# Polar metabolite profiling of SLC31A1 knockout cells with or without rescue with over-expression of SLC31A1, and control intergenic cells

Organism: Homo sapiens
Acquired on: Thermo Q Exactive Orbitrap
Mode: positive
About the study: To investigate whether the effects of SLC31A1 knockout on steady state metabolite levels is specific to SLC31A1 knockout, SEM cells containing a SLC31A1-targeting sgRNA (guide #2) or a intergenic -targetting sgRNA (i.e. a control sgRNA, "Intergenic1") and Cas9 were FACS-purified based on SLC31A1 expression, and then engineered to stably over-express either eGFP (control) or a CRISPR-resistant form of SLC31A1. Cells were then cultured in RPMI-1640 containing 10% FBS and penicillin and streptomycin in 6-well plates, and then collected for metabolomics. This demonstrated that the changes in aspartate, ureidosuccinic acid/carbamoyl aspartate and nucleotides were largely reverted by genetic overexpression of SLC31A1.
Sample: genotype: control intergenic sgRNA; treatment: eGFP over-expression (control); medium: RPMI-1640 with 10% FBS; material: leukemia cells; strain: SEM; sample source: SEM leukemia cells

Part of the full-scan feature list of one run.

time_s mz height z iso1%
343 630.049 3.2e5 - -
343 808.585 3.1e5 1 60
343 103.039 3.0e5 - -
343 782.570 2.8e5 1 43
343 759.573 2.6e5 - -
343 784.584 2.5e5 - -
343 228.123 2.3e5 - -
343 813.685 2.2e5 1 57
343 814.632 2.2e5 1 45
343 230.139 2.2e5 - -
343 235.080 2.1e5 - -
343 441.947 2.0e5 - -
343 228.098 2.0e5 - -
343 520.509 1.8e5 - -
343 126.091 1.8e5 - -
343 806.570 1.7e5 - -
343 154.086 1.7e5 - -
343 133.072 1.7e5 - -
343 132.115 1.6e5 - -
343 156.065 1.6e5 - -
343 152.034 1.5e5 - -
343 310.201 1.4e5 - -
343 261.121 1.4e5 - -
343 308.185 1.4e5 - -
343 230.175 1.3e5 - -
345 836.916 1.6e6 1 35
345 137.082 1.4e6 - -
345 188.092 1.3e6 1 10
345 140.082 1.2e6 - -
345 134.117 1.1e6 - -
345 125.082 1.1e6 - -
345 122.071 9.9e5 - -
345 136.087 8.2e5 - -
345 110.071 8.0e5 - -
345 126.066 7.0e5 - -
345 179.093 7.0e5 - -
345 154.097 6.7e5 - -
345 163.098 6.4e5 - -
345 309.065 6.3e5 - -
345 352.321 6.2e5 - -
345 76.076 6.1e5 - -
345 149.082 5.8e5 - -
345 304.051 5.2e5 - -
345 186.076 5.1e5 - -
345 99.055 4.9e5 - -
345 193.108 4.9e5 - -
345 155.093 4.7e5 - -
345 156.077 4.7e5 - -
345 167.093 4.6e5 - -
345 117.066 4.2e5 - -
345 128.082 3.8e5 - -
345 300.121 3.7e5 - -
345 227.139 3.6e5 - -
345 138.102 3.6e5 - -
345 191.093 3.2e5 - -
345 206.103 3.2e5 - -
345 115.087 3.2e5 - -
345 195.088 3.1e5 - -
345 141.077 3.0e5 - -
345 148.087 2.9e5 - -
345 165.077 2.9e5 - -
345 164.082 2.8e5 - -
345 178.109 2.6e5 - -
345 450.933 2.5e5 - -
345 153.077 2.5e5 - -
345 180.077 2.4e5 - -
345 746.606 2.3e5 1 57
345 185.103 2.2e5 - -
345 142.097 2.0e5 - -
345 189.113 2.0e5 - -
345 246.134 1.8e5 - -
345 216.124 1.8e5 - -
345 466.908 1.8e5 - -
345 135.067 1.8e5 - -
345 137.071 1.8e5 - -
345 100.039 1.6e5 - -
345 157.097 1.6e5 - -
345 290.134 1.5e5 - -
345 161.092 1.5e5 - -
345 365.207 1.4e5 - -
345 108.056 1.4e5 - -
347 157.061 2.3e6 - -
347 226.180 8.6e5 - -
347 266.088 5.9e5 - -
347 181.108 3.7e5 - -
347 134.081 3.3e5 - -
347 232.119 2.8e5 - -
347 178.097 2.2e5 - -
347 284.099 2.2e5 - -
347 85.028 1.8e5 - -
347 214.071 1.5e5 - -
347 227.212 1.4e5 - -
347 113.046 1.3e5 - -
348 185.165 1.1e6 1 12
348 130.086 7.2e5 - -
350 103.050 2.3e5 - -
350 193.155 1.4e5 - -
351 184.073 1.5e6 - -
351 234.134 7.7e5 - -
351 126.102 4.7e5 - -
351 194.104 3.3e5 - -
351 145.049 2.2e5 - -
351 365.998 2.1e5 - -
351 158.064 1.4e5 - -
353 112.051 1.8e6 1 5
353 118.120 6.1e5 - -
353 118.051 4.8e5 - -
353 127.061 4.1e5 - -
353 118.079 3.3e5 - -
353 156.138 2.2e5 - -
353 482.405 1.6e5 - -
354 118.081 2.3e6 - -
354 106.086 1.1e6 - -
354 132.098 9.7e5 - -
354 168.090 5.7e5 - -
354 132.142 3.8e5 - -
354 214.180 3.7e5 - -
354 156.991 2.1e5 - -
354 158.045 2.1e5 - -
354 153.102 1.4e5 - -
356 123.040 4.1e5 - -
356 746.569 3.0e5 - -
356 118.070 2.8e5 - -
356 132.111 2.6e5 - -
356 74.087 2.2e5 - -
356 82.065 2.2e5 - -
356 118.055 1.8e5 - -
356 128.071 1.6e5 - -
356 147.076 1.4e5 - -
358 187.071 1.1e6 - -
358 118.121 1.1e6 - -
358 130.050 8.2e5 - -
358 758.570 4.9e5 - -
358 86.099 3.1e5 - -
358 133.108 3.0e5 - -
358 188.164 1.7e5 - -
358 231.124 1.6e5 - -
358 394.353 1.5e5 - -
358 774.636 1.4e5 - -
358 132.118 1.4e5 - -
358 130.061 1.3e5 - -
359 436.143 1.1e6 - -
359 127.073 9.5e5 - -
359 133.099 8.1e5 - -
359 787.605 7.0e5 - -
359 370.234 6.5e5 1 20
359 116.071 5.1e5 - -
359 804.944 4.4e5 - -
359 240.142 4.3e5 - -
359 354.337 4.1e5 - -
359 119.093 4.1e5 - -
359 138.122 3.9e5 - -
359 377.251 2.3e5 - -
359 774.601 2.2e5 - -
359 132.091 1.9e5 - -
359 834.600 1.7e5 - -
359 84.081 1.6e5 - -
359 214.099 1.5e5 - -
359 239.149 1.5e5 - -
359 242.158 1.3e5 - -
361 231.097 1.6e6 1 13
361 235.165 1.0e6 - -
361 118.096 4.3e5 - -
361 139.114 4.2e5 - -
361 139.114 3.5e5 - -
361 164.067 2.9e5 - -
361 86.094 2.9e5 - -
361 140.068 2.5e5 - -
361 279.159 2.3e5 - -
361 87.093 2.1e5 - -
361 436.061 1.9e5 - -
361 680.480 1.8e5 - -
361 247.166 1.8e5 - -
361 208.170 1.7e5 - -
361 139.163 1.5e5 - -
361 772.972 1.5e5 - -
362 119.083 1.6e6 1 11
362 217.082 1.2e6 - -
362 132.062 3.3e5 - -
362 80.049 3.2e5 - -
362 663.454 2.8e5 - -
362 139.075 2.5e5 - -
362 115.075 2.1e5 - -
362 144.077 1.9e5 - -
362 747.573 1.6e5 - -
362 354.046 1.5e5 - -
362 198.185 1.4e5 - -
364 118.119 5.5e5 - -
364 132.109 5.0e5 - -
364 86.099 2.9e5 - -
364 236.077 1.9e5 - -
364 118.105 1.6e5 - -
364 220.183 1.5e5 - -
366 132.107 8.8e5 - -
366 118.093 8.1e5 - -
366 114.055 5.9e5 - -
366 118.097 5.4e5 - -
366 140.071 1.4e5 - -
366 805.946 1.4e5 - -
367 284.070 1.3e6 - -
